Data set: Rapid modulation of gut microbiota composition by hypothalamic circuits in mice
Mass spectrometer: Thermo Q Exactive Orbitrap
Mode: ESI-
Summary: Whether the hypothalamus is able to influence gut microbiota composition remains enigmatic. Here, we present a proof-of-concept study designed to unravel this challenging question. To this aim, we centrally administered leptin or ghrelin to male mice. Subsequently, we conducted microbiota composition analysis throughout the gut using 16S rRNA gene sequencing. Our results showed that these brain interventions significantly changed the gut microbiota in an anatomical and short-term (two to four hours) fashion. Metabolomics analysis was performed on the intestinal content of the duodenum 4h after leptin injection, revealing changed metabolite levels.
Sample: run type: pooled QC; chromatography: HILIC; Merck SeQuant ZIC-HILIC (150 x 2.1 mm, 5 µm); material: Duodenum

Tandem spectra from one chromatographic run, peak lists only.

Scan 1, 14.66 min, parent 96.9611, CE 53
78.9594: 100; 96.9611: 93; 79.9577: 32; 91.9929: 5; 91.9881: 4; 89.0715: 3; 84.0860: 2

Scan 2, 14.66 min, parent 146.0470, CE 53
91.9904: 100; 57.0256: 91; 68.7102: 89; 92.2002: 84; 51.9594: 69

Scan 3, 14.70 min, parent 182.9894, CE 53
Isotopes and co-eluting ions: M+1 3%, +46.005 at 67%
68.9958: 100; 112.9870: 24

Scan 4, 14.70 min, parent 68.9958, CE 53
56.0391: 100; 56.7402: 99; 58.5630: 89

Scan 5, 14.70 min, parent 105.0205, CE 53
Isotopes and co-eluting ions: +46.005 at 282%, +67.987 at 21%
59.0138: 100; 105.0206: 26; 91.9907: 14; 76.8834: 11

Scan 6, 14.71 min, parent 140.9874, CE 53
59.7783: 100; 86.4275: 95; 86.2564: 92; 77.4604: 86; 66.6137: 85; 51.5062: 70

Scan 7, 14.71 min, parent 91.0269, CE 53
58.6932: 100

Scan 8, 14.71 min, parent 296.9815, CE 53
68.9960: 100; 91.9942: 47; 91.9881: 34; 112.9868: 19; 207.1700: 18; 197.2425: 15; 197.2207: 15; 51.0448: 15; 92.0985: 15

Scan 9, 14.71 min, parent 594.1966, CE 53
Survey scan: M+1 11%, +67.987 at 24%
78.9594: 100; 91.9937: 47; 91.9875: 31; 282.1664: 16; 569.6027: 15; 559.5562: 14; 83.9157: 11

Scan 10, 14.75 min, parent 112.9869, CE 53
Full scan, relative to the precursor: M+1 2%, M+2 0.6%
68.9958: 100; 112.9870: 3

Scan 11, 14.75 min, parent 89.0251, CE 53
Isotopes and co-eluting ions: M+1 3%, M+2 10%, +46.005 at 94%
89.0251: 100; 71.0144: 3; 66.2444: 2; 79.9748: 2; 53.3363: 2; 52.3915: 2; 73.3851: 2; 85.4294: 1; 60.5790: 1; 59.8270: 1

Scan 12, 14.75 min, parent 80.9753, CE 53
68.0174: 100; 74.1687: 99; 53.9648: 85

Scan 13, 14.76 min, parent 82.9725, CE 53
68.5807: 100; 58.1930: 89; 58.2482: 79; 57.0844: 75; 59.6802: 74

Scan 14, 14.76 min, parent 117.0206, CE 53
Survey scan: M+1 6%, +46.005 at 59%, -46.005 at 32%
73.0297: 100; 117.0209: 34; 91.9907: 15; 113.7648: 11; 70.5094: 11; 83.7598: 11; 64.1137: 10

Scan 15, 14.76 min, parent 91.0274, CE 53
86.7765: 100; 62.3439: 85; 84.5134: 84

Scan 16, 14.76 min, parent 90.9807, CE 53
69.7881: 100; 61.7193: 88; 62.3575: 83; 59.7690: 83; 75.9481: 82; 58.8056: 82

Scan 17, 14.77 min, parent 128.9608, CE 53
84.9437: 100; 51.7395: 13; 91.9286: 13; 70.1087: 13; 66.0138: 12; 59.1463: 12; 62.3678: 11; 58.2660: 10

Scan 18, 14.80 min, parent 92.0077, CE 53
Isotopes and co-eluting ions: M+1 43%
56.1222: 100; 70.3629: 88

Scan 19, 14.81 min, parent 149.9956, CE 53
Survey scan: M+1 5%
91.9904: 100; 149.9952: 92; 147.6388: 59; 121.6682: 58; 101.9203: 56; 74.7592: 53; 99.6929: 50

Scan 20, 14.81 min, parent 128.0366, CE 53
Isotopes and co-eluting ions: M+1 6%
128.0367: 100; 91.9903: 17; 67.9140: 15; 105.1172: 14

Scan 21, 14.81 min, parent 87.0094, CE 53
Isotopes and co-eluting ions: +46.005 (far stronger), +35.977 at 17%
87.0093: 100; 58.7120: 26

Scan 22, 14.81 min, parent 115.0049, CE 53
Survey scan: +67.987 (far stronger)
96.3399: 100; 53.9578: 97; 52.1362: 94; 51.5661: 90; 50.0936: 87

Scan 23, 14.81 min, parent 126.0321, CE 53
126.0326: 100; 58.9927: 74; 107.0280: 69; 70.0612: 66

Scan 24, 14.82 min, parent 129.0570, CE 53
84.9438: 100; 106.5253: 18; 111.0884: 17; 119.2036: 16; 90.1886: 16; 60.6133: 15; 56.4880: 14

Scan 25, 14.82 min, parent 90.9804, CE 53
62.2871: 100; 67.6391: 92; 54.9580: 83; 60.0898: 79

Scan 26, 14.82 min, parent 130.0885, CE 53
61.9883: 100; 88.0412: 40; 130.0882: 27; 91.9916: 24; 104.1332: 20; 75.9080: 17

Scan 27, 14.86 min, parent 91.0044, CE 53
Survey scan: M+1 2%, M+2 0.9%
70.0541: 100; 66.5278: 93; 66.9175: 89; 58.2884: 88; 55.7135: 72

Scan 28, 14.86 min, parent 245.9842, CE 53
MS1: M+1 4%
61.9883: 100; 68.9958: 1

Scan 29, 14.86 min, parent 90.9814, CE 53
57.8247: 100; 53.8021: 100; 61.2496: 97; 54.1779: 93

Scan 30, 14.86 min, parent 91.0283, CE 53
66.6293: 100; 59.6500: 95; 60.4962: 84

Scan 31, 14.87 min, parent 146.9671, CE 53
61.9883: 100; 135.3516: 5; 88.2161: 5; 105.9555: 5; 56.4421: 5; 60.6753: 4; 59.0816: 4

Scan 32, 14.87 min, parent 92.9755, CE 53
65.0147: 100; 64.6637: 78; 76.9104: 70

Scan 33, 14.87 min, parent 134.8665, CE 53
92.0262: 100; 65.0145: 38; 134.8668: 18; 66.0098: 16; 133.0172: 5; 89.0251: 4; 91.9909: 3; 106.0296: 3; 75.0090: 3; 119.0087: 1

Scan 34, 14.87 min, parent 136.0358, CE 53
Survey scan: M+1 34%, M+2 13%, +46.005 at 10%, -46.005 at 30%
93.0296: 100; 136.0365: 60; 126.1660: 45; 116.9535: 44; 104.0197: 40; 62.9957: 39

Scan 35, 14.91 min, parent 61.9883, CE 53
61.9884: 100

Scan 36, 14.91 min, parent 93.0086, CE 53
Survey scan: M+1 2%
93.0107: 100; 65.9985: 97; 82.0091: 77

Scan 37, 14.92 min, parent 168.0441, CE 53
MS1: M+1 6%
78.9595: 100; 79.0099: 2; 54.0518: 2; 79.0748: 2

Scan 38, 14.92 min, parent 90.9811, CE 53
74.9373: 100; 57.2849: 91; 54.6696: 84

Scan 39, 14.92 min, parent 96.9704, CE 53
78.9593: 100; 79.9576: 75; 91.9928: 9

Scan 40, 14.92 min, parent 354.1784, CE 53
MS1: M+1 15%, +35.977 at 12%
354.1796: 100; 110.0740: 79; 81.0462: 47; 93.0466: 42; 129.8748: 37; 221.2287: 34

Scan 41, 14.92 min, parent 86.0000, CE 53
86.0002: 100; 80.1213: 19; 52.1220: 19; 78.8347: 18

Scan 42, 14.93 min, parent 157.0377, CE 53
91.9902: 100; 64.1547: 73; 70.5759: 67; 60.2580: 66; 120.9470: 62; 62.7122: 53

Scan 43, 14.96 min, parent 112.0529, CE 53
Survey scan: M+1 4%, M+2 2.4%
112.0531: 100; 68.9958: 7; 91.9918: 7; 85.0128: 3; 60.9894: 3

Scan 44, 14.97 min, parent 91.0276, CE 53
66.2475: 100; 84.7830: 99; 57.7967: 94; 84.7157: 92; 54.4402: 86; 63.8367: 84; 51.9044: 76

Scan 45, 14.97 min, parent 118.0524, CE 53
74.0251: 100; 72.0093: 49; 118.0519: 36; 78.0552: 32; 88.1144: 31; 93.9247: 30

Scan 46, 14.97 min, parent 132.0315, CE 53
88.0411: 100; 115.0054: 55; 91.9911: 45; 132.0318: 45; 80.9313: 26

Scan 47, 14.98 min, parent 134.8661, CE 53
92.0262: 100; 65.0146: 42; 134.8669: 20; 66.0098: 18; 133.0171: 6; 106.0295: 4; 89.0252: 4; 91.9892: 3; 75.0090: 2; 133.0070: 2; 68.0256: 2; 60.9833: 2; 124.1514: 2; 101.0936: 1

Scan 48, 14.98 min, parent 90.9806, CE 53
62.9896: 100; 55.2838: 91

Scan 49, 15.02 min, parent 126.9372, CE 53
82.9466: 100; 91.9922: 14; 80.7103: 10; 76.3754: 9; 58.4828: 8; 76.2244: 8; 61.1768: 8

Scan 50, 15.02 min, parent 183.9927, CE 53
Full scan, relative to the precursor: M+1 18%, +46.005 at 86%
68.9958: 100; 69.9992: 51; 113.9903: 22; 91.9907: 15; 112.9875: 11; 114.1470: 8; 169.9416: 7

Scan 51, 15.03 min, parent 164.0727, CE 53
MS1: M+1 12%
91.9917: 100; 151.5951: 87; 69.7543: 64; 75.8339: 64; 115.3335: 62; 101.4291: 58; 76.3048: 58; 75.8627: 55; 54.2411: 49; 55.2845: 48

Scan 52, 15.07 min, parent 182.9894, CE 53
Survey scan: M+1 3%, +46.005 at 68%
68.9958: 100; 112.9871: 26

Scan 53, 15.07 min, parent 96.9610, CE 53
96.9612: 100; 79.9578: 36; 78.9594: 4

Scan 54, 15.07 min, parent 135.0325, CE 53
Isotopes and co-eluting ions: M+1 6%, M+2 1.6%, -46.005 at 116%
92.0262: 100; 135.0326: 73; 65.0145: 43; 66.0097: 18; 89.0250: 5; 133.0167: 4; 106.0299: 4; 75.0090: 2; 64.0066: 2; 91.9932: 2

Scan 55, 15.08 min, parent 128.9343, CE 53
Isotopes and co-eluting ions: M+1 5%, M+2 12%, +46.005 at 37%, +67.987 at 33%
84.9437: 100; 91.9896: 23; 64.2615: 16; 80.3520: 16; 106.4336: 15; 77.8556: 15; 65.2067: 15; 66.5736: 14; 50.0224: 12

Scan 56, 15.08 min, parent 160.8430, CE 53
160.8440: 100; 54.8959: 52; 59.0140: 46; 72.0357: 45

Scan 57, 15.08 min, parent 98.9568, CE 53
98.9569: 100; 81.9537: 32; 81.9620: 5; 57.0620: 2

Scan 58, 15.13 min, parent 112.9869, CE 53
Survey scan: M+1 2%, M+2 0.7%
68.9958: 100; 112.9872: 3

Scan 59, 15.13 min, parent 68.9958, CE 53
50.0947: 100

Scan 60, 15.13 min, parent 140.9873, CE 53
91.9893: 100; 81.4502: 77; 85.1977: 75; 54.6115: 74; 62.7614: 73; 63.2824: 65; 54.5135: 64

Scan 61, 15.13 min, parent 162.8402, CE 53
162.8405: 100; 140.5296: 23; 125.5632: 22; 150.3321: 21

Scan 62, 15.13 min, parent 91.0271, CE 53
72.3484: 100; 78.4711: 94; 55.7719: 84; 66.4769: 82; 85.3246: 80; 51.6222: 73; 52.6915: 71

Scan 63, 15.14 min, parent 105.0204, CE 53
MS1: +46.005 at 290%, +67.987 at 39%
59.0138: 100; 91.9900: 17; 70.0289: 14; 51.8645: 10

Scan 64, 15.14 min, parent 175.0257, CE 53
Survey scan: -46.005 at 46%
76.9702: 100; 87.0095: 90; 91.1287: 54; 91.9901: 51; 115.0046: 49; 104.1048: 45; 134.9781: 43; 77.8930: 41; 51.9013: 33

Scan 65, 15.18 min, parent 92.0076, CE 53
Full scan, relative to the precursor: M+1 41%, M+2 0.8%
70.5187: 100; 89.5494: 98; 66.5250: 95; 84.7511: 89

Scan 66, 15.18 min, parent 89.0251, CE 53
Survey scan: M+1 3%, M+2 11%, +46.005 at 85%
89.0251: 100; 87.0096: 3; 71.0140: 2; 72.8971: 2

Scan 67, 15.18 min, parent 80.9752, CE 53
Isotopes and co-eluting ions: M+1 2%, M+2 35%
77.4169: 100; 72.3686: 94; 77.7222: 90; 69.6153: 86; 71.0312: 85

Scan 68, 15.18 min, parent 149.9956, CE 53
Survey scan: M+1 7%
149.9961: 100; 86.6972: 77; 106.0063: 73; 140.8245: 63; 63.4471: 63; 120.2548: 60; 71.8086: 58; 74.4299: 57; 66.8736: 55; 60.7056: 55

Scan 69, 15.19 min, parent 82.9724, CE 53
59.7289: 100; 60.1803: 96; 60.1660: 89; 57.1380: 87; 51.1250: 79

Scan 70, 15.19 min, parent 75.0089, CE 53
75.0091: 100; 52.4641: 5; 69.9460: 5; 55.2880: 5; 69.9954: 5; 53.5007: 5; 50.1947: 5

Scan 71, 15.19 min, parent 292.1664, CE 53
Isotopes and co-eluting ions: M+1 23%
91.9907: 100; 292.1673: 90; 86.9460: 71; 93.0022: 70

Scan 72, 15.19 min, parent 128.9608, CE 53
84.9439: 100; 74.3059: 11; 64.5691: 11; 53.7022: 10; 60.3769: 10

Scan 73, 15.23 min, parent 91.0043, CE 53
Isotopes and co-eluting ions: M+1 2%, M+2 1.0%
71.3770: 100; 57.0038: 99; 74.3537: 85

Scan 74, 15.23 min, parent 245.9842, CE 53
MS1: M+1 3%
61.9883: 100; 91.9894: 2; 236.1315: 1; 138.9629: 1

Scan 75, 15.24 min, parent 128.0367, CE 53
128.0367: 100; 105.1229: 19; 85.1842: 19; 90.4746: 19; 75.2982: 17; 63.1625: 17

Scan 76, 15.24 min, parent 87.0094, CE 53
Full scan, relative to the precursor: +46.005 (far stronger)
87.0094: 100; 50.0439: 49; 54.5660: 47; 68.8677: 46; 80.5342: 46; 54.9632: 44; 67.5841: 41; 57.7223: 40

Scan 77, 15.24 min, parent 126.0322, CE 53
126.0324: 100; 91.9895: 54; 89.9841: 51; 121.0835: 48

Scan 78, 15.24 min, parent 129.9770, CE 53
61.9884: 100; 88.0411: 19; 60.9767: 7; 58.8578: 7; 53.7762: 6; 51.1906: 6

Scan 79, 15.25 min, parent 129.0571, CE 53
84.9437: 100; 91.9920: 19; 110.5250: 13; 61.4556: 12; 58.1531: 12; 65.1573: 12

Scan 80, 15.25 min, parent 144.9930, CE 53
80.9964: 100; 91.9906: 94; 75.9687: 69; 67.9231: 64; 79.9825: 62

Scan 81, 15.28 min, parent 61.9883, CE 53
61.9883: 100

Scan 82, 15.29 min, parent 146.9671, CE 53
61.9883: 100; 66.8271: 1; 55.0310: 1; 78.1454: 1; 70.4448: 1; 83.7075: 1

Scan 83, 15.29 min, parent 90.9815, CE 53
79.8387: 100; 73.6646: 91

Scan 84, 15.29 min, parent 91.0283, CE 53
68.8339: 100; 69.3670: 79; 54.8138: 75; 55.8963: 75; 55.9134: 69

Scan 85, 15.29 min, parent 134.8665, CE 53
92.0263: 100; 65.0145: 43; 134.8671: 25; 66.0099: 17; 89.0251: 7; 106.0297: 3; 133.0165: 2

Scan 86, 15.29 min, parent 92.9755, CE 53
65.0146: 100; 65.3933: 69; 82.9625: 65; 57.2484: 60; 57.0578: 51

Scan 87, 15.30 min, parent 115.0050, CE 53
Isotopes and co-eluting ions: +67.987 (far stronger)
76.5394: 100; 68.4585: 91; 75.9967: 89; 60.8352: 88; 55.1144: 87; 55.4170: 86; 54.9704: 84; 51.1171: 78

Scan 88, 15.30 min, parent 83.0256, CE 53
83.0256: 100; 67.0794: 17; 56.5687: 15

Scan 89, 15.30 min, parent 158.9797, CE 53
102.9898: 100; 91.9899: 59; 130.9848: 58; 68.9956: 49; 123.8945: 47; 65.9853: 42

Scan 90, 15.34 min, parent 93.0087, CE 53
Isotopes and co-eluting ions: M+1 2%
65.0146: 100; 91.2155: 83; 79.6955: 79; 85.3478: 73; 53.2225: 73; 59.0691: 67; 52.4939: 66; 50.2704: 55

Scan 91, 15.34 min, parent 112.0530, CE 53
112.0531: 100; 68.9960: 9; 91.9921: 7; 89.8997: 5
